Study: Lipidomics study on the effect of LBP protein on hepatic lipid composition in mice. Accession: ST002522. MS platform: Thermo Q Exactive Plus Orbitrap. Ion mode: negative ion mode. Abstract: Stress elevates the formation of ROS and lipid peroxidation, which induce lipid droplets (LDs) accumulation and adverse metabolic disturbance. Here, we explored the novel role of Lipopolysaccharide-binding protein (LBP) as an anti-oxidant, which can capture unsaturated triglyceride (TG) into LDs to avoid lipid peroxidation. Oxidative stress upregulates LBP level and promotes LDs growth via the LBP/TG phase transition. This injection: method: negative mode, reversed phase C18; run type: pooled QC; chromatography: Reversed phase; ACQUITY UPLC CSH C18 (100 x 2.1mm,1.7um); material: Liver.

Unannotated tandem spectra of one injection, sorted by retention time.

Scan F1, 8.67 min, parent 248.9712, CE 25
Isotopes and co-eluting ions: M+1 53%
trace (up to 4%) at m/z 229.8253	185.9807	138.0894.
dominant (over 50%) at m/z 248.9714.

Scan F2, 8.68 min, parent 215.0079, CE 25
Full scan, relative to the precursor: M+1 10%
trace (up to 4%) at m/z 215.1264	215.0569.
dominant (over 50%) at m/z 215.0079.

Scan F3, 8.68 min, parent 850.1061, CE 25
dominant (over 50%) at m/z 552.6182	473.9721	270.7688	144.9016.

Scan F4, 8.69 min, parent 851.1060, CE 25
trace (up to 4%) at m/z 462.2971	224.0677.
minor (4 to 15%) at m/z 229.1944	168.0411.
major (15 to 50%) at m/z 480.3065	283.2411.
dominant (over 50%) at m/z 790.5344	327.2306	255.2310.

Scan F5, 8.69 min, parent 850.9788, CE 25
trace (up to 4%) at m/z 462.2961.
minor (4 to 15%) at m/z 229.1949	224.0680	168.0408.
major (15 to 50%) at m/z 480.3065	283.2414.
dominant (over 50%) at m/z 790.5344	327.2307	255.2311.

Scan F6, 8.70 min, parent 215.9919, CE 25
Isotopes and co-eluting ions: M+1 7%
trace (up to 4%) at m/z 144.0070.
dominant (over 50%) at m/z 215.9915.

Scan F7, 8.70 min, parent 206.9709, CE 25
trace (up to 4%) at m/z 161.0432	121.0275.
minor (4 to 15%) at m/z 118.9913.
major (15 to 50%) at m/z 206.9707.
dominant (over 50%) at m/z 162.9810.

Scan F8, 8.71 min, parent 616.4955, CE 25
trace (up to 4%) at m/z 508.2683	274.8649	245.2697	202.8071	102.0672.
dominant (over 50%) at m/z 616.4943.

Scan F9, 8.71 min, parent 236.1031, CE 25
minor (4 to 15%) at m/z 150.0361	126.8448.
major (15 to 50%) at m/z 87.9233.
dominant (over 50%) at m/z 236.1038	103.9183.

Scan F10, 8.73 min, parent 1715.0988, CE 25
major (15 to 50%) at m/z 1492.6750	1031.7047	509.6981	365.1151	352.0871	332.7596	329.9548	327.2330	301.5523	276.3238	227.4519	152.0901	117.4733	115.6481.
dominant (over 50%) at m/z 909.5441.

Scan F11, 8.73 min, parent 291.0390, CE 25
trace (up to 4%) at m/z 254.6362.
minor (4 to 15%) at m/z 134.4706	87.6504.
dominant (over 50%) at m/z 291.0391.

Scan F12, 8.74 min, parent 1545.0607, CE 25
trace (up to 4%) at m/z 1128.6953	552.0732	402.8957	281.2449	253.2160	189.3565	103.6773	97.4094	79.5637	78.8969	78.6733	77.2981.
minor (4 to 15%) at m/z 712.4880	305.2471	279.1964	255.2307.
major (15 to 50%) at m/z 738.5031	277.2153.
dominant (over 50%) at m/z 279.2310.

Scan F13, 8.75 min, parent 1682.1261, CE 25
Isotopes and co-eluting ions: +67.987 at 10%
trace (up to 4%) at m/z 301.5433	224.0673	90.7270.
minor (4 to 15%) at m/z 817.5533	791.5376	506.3218	480.3074	328.2332	229.1950	168.0416.
major (15 to 50%) at m/z 283.2410	281.2469	255.2309.
dominant (over 50%) at m/z 816.5497	790.5347	327.2307.

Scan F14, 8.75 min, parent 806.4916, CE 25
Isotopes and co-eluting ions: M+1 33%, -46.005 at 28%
minor (4 to 15%) at m/z 515.7147	404.0877	391.2233	281.2456	277.2173	253.2146	218.1500	168.0483	152.9944.
major (15 to 50%) at m/z 738.5061	305.2480	255.2313.
dominant (over 50%) at m/z 279.2309.

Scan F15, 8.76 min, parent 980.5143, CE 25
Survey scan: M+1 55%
minor (4 to 15%) at m/z 560.7633	414.3022	397.8465	356.6966	160.9120	87.9895.
major (15 to 50%) at m/z 146.9599.
dominant (over 50%) at m/z 174.9540.

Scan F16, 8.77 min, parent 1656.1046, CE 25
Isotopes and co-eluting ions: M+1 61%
major (15 to 50%) at m/z 1588.9043	1525.9077	1287.2573	985.1689	504.0611	345.4938	341.4066	327.2326	237.7843	160.6099	135.5183	115.8687.
dominant (over 50%) at m/z 790.5326	301.5344.

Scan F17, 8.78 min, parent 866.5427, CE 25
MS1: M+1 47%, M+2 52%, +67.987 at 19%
minor (4 to 15%) at m/z 735.6317	709.9269	542.9299	229.1958.
major (15 to 50%) at m/z 506.3229	283.2410.
dominant (over 50%) at m/z 816.5475	327.2313	281.2469.

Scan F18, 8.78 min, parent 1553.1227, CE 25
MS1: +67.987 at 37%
trace (up to 4%) at m/z 301.5450	255.2310	78.9573	76.3926.
minor (4 to 15%) at m/z 790.5311	688.5475	327.2307	168.0409.
dominant (over 50%) at m/z 687.5405.

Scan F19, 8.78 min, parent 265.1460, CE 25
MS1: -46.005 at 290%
minor (4 to 15%) at m/z 96.9583.
dominant (over 50%) at m/z 265.1460.

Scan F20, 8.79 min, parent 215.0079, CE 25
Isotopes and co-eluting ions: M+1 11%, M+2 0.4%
trace (up to 4%) at m/z 215.1274	215.0561	214.9592.
dominant (over 50%) at m/z 215.0079.

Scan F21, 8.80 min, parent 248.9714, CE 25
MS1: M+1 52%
trace (up to 4%) at m/z 112.9838.
dominant (over 50%) at m/z 248.9714.

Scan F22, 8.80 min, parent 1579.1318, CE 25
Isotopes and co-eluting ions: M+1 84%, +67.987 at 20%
trace (up to 4%) at m/z 1378.4028	993.5831	374.3945	366.6330	305.8722	208.5755	130.3859	98.2746	86.9755	76.3932.
minor (4 to 15%) at m/z 816.5487	327.2325	301.5387	168.0408.
dominant (over 50%) at m/z 687.5403.

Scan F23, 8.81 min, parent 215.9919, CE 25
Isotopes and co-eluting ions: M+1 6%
trace (up to 4%) at m/z 144.0070.
dominant (over 50%) at m/z 215.9915.

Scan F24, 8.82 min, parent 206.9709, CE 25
trace (up to 4%) at m/z 164.8938	161.0440	121.0279.
minor (4 to 15%) at m/z 118.9912.
major (15 to 50%) at m/z 206.9710.
dominant (over 50%) at m/z 162.9810.

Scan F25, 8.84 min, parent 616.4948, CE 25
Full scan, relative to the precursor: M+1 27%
trace (up to 4%) at m/z 544.0462	459.9692	356.4289	154.1206	78.9571.
dominant (over 50%) at m/z 616.4944.

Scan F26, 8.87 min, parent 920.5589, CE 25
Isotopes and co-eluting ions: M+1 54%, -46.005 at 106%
minor (4 to 15%) at m/z 206.1969	201.1415	152.9939	144.8935	78.9570.
major (15 to 50%) at m/z 478.2930	283.2401	126.9037.
dominant (over 50%) at m/z 788.5173	327.2310	281.2465	112.9839.

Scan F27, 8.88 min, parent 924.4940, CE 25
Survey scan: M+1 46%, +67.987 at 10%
trace (up to 4%) at m/z 463.2215	280.0201	205.9824	78.9575.
minor (4 to 15%) at m/z 590.2435	459.2479	327.2308	262.0080.
major (15 to 50%) at m/z 924.4974	769.4747	546.2780	419.2545	283.2630	152.9942.
dominant (over 50%) at m/z 856.5054.

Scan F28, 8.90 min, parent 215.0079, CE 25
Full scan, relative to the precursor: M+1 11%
trace (up to 4%) at m/z 215.1269	214.9591.
dominant (over 50%) at m/z 215.0078.

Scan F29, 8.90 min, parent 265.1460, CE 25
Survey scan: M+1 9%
minor (4 to 15%) at m/z 96.9583.
dominant (over 50%) at m/z 265.1460.

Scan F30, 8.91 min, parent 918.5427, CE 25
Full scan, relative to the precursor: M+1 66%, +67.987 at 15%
trace (up to 4%) at m/z 746.6584	506.2113	327.2312	164.7997	153.0417	110.9372	102.0515.
minor (4 to 15%) at m/z 831.4470	608.2453	295.9841	254.9568	236.9477	228.9728.
dominant (over 50%) at m/z 112.9837.
